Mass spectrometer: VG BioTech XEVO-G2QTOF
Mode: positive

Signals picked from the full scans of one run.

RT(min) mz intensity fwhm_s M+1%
12.98 137.987 1.9e2 14 -
12.98 274.859 1.7e2 11 -
12.98 179.995 1.5e2 11 -
12.98 242.982 1.5e2 4 -
12.98 170.965 1.2e2 6 -
12.99 180.991 2.4e2 7 -
12.99 115.964 2.2e2 6 -
12.99 242.884 1.6e2 10 -
13.00 90.010 1.6e2 8 -
13.00 172.952 1.6e2 11 -
13.01 109.021 3.9e2 6 -
13.01 181.977 2.4e2 7 -
13.01 149.931 1.8e2 15 -
13.03 111.984 2.2e2 15 -
13.03 97.965 1.3e2 7 -
13.03 258.880 1.3e2 8 -
13.04 140.994 2.0e2 9 -
13.04 112.522 1.5e2 9 -
13.04 127.968 1.5e2 7 -
13.05 112.955 1.9e2 6 -
13.05 203.952 1.2e2 6 -
13.08 143.961 2.9e2 12 -
13.08 143.040 2.8e2 9 -
13.08 137.967 1.5e2 9 -
13.11 147.970 2.2e2 9 -
13.11 172.961 1.5e2 7 -
13.11 185.950 1.2e2 6 -
13.12 114.970 2.7e2 22 -
13.12 193.935 1.9e2 5 -
13.13 187.956 1.8e2 6 -
13.13 141.985 1.4e2 10 -
13.15 140.998 3.0e2 8 -
13.15 96.963 2.4e2 9 -
13.15 303.888 1.3e2 5 -
13.16 149.987 1.7e2 4 -
13.17 169.964 3.9e2 18 -
13.17 110.521 2.1e2 8 -
13.18 128.970 2.4e2 15 -
13.18 184.958 1.7e2 6 -
13.19 182.959 3.3e2 6 -
13.19 193.926 2.0e2 12 -
13.19 145.950 1.9e2 2 -
13.19 236.936 1.6e2 7 -
13.19 90.008 1.5e2 4 -
13.20 156.966 4.0e2 31 -
13.20 258.884 2.6e2 2 -
13.20 183.961 1.3e2 5 -
13.21 102.014 1.5e2 9 -
13.25 140.950 1.4e2 7 -
13.25 147.928 1.3e2 3 -
13.27 208.943 1.3e2 17 -
13.29 96.961 4.1e2 17 -
13.29 145.952 1.6e2 4 -
13.29 187.963 1.3e2 5 -
13.30 148.975 1.5e2 6 -
13.30 236.942 1.4e2 6 -
13.31 90.506 1.5e2 4 -
13.33 128.974 1.6e2 12 -
13.33 98.514 1.2e2 5 -
13.34 241.885 1.6e2 6 -
13.37 202.956 2.5e2 7 -
13.37 187.956 1.2e2 4 -
13.38 163.938 3.2e2 4 -
13.38 154.991 3.0e2 7 -
13.38 89.509 2.2e2 7 -
13.38 303.881 1.5e2 8 -
13.38 89.940 1.5e2 9 -
13.39 193.927 1.3e2 6 -
13.40 258.887 3.0e2 17 -
13.40 131.969 2.1e2 6 -
13.40 186.978 1.6e2 4 -
13.41 159.961 2.5e2 7 -
13.41 304.895 1.6e2 8 -
13.42 183.983 2.7e2 6 -
13.42 169.976 2.2e2 4 -
13.42 97.962 1.5e2 2 -
13.43 182.962 3.0e2 4 -
13.43 169.981 1.8e2 4 -
13.43 172.979 1.4e2 6 -
13.43 111.968 1.3e2 8 -
13.43 200.975 1.2e2 8 -
13.43 126.966 1.2e2 5 -
13.44 117.937 2.5e2 3 -
13.44 96.962 2.4e2 4 -
13.44 199.986 1.8e2 3 -
13.44 180.990 1.6e2 7 -
13.45 186.982 2.0e2 8 -
13.45 163.946 1.3e2 4 -
13.46 202.944 1.3e2 6 -
13.46 139.987 1.3e2 2 -
13.47 102.014 1.4e2 7 -
13.48 110.022 1.8e2 8 -
13.48 126.973 1.6e2 6 -
13.48 140.993 1.5e2 6 -
13.52 163.938 4.0e2 6 -
13.52 154.968 2.7e2 5 -
13.52 159.961 2.5e2 6 -
13.52 140.962 1.4e2 4 -
13.52 246.862 1.4e2 6 -
13.52 263.861 1.3e2 6 -
13.53 96.959 2.9e2 4 -
13.53 156.968 2.8e2 18 -
13.53 241.881 1.6e2 4 -
13.55 117.934 4.2e2 10 -
13.55 187.960 2.7e2 5 -
13.55 164.945 1.9e2 5 -
13.55 96.962 2.7e2 8 -
13.56 136.952 2.5e2 7 -
13.56 158.007 1.8e2 4 -
13.56 287.892 1.3e2 5 -
13.58 186.982 1.6e2 7 -
13.59 111.019 1.6e2 3 -
13.59 201.862 1.3e2 4 -
13.61 145.923 2.2e2 5 -
13.61 169.973 1.5e2 6 -
13.61 146.936 4.1e2 8 -
13.61 187.965 3.0e2 2 -
13.61 148.973 1.2e2 2 -
13.62 145.959 1.7e2 1 -
13.62 161.970 2.7e2 5 -
13.62 114.971 1.3e2 4 -
13.63 131.972 1.7e2 8 -
13.66 263.864 1.5e2 7 -
13.66 191.934 1.3e2 4 -
13.66 202.948 2.1e2 4 -
13.66 97.964 1.7e2 4 -
13.67 107.948 2.6e2 5 -
13.68 89.939 1.5e2 7 -
13.68 140.997 1.4e2 6 -
13.68 186.983 1.8e2 2 -
13.69 156.964 2.9e2 4 -
13.69 171.992 2.1e2 4 -
13.69 276.899 1.6e2 5 -
13.71 145.954 2.7e2 14 -
13.71 160.964 1.2e2 4 -
13.71 114.968 1.2e2 6 -
13.73 128.969 1.2e2 1 -
13.73 159.961 3.7e2 5 -
13.73 158.004 2.5e2 6 -
13.73 182.962 2.3e2 7 -
13.74 97.968 4.2e2 13 -
13.74 143.956 3.8e2 6 -
13.74 96.961 2.5e2 3 -
13.75 258.891 3.2e2 2 -
13.75 145.957 1.6e2 6 -
13.75 241.880 1.4e2 2 -
13.76 100.932 2.6e2 2 -
13.76 131.930 1.7e2 2 -
13.76 235.874 1.2e2 7 -
13.77 246.865 1.7e2 4 -
13.77 160.970 1.3e2 4 -
13.77 187.962 2.3e2 2 -
13.77 140.994 1.2e2 7 -
13.80 158.002 2.7e2 8 -
13.81 145.929 3.6e2 20 -
13.81 131.966 1.6e2 3 -
13.82 154.972 1.4e2 3 -
13.82 180.989 1.4e2 3 -
13.82 131.970 1.4e2 5 -
13.82 276.897 1.3e2 6 -
13.83 164.949 2.4e2 8 -
13.83 183.988 2.1e2 3 -
13.83 133.950 1.3e2 2 -
13.83 156.962 1.3e2 4 -
13.84 241.885 1.3e2 7 -
13.85 258.883 2.1e2 3 -
13.86 116.947 2.0e2 2 -
13.86 100.930 1.8e2 3 -
13.86 172.975 1.3e2 3 -
13.86 184.985 3.1e2 14 -
13.86 154.969 2.1e2 4 -
13.87 172.955 1.4e2 4 -
13.88 97.970 4.1e2 3 -
13.88 142.966 2.9e2 5 -
13.89 106.992 1.3e2 8 -
13.90 100.932 2.0e2 2 -
13.90 130.007 1.9e2 6 -
13.91 145.928 3.3e2 5 -
13.91 246.862 1.6e2 7 -
13.92 235.868 1.8e2 6 -
13.95 161.970 2.0e2 8 -
13.95 131.933 1.6e2 5 -
13.96 143.962 3.0e2 4 -
13.97 153.126 1.5e2 3 -
13.97 147.938 1.4e2 2 -
13.99 182.961 2.3e2 9 -
13.99 158.003 1.7e2 6 -
14.00 139.986 1.7e2 3 -
14.00 161.967 1.4e2 3 -
14.03 142.964 3.3e2 5 -
14.03 164.947 3.2e2 2 -
14.03 154.970 1.8e2 6 -
14.03 182.959 1.5e2 2 -
14.04 143.955 2.7e2 3 14
14.04 164.944 2.2e2 5 -
14.04 140.996 1.5e2 3 -
14.04 133.952 1.2e2 3 -
14.04 156.965 2.5e2 6 -
14.04 187.965 2.0e2 9 -
14.05 158.001 2.5e2 8 -
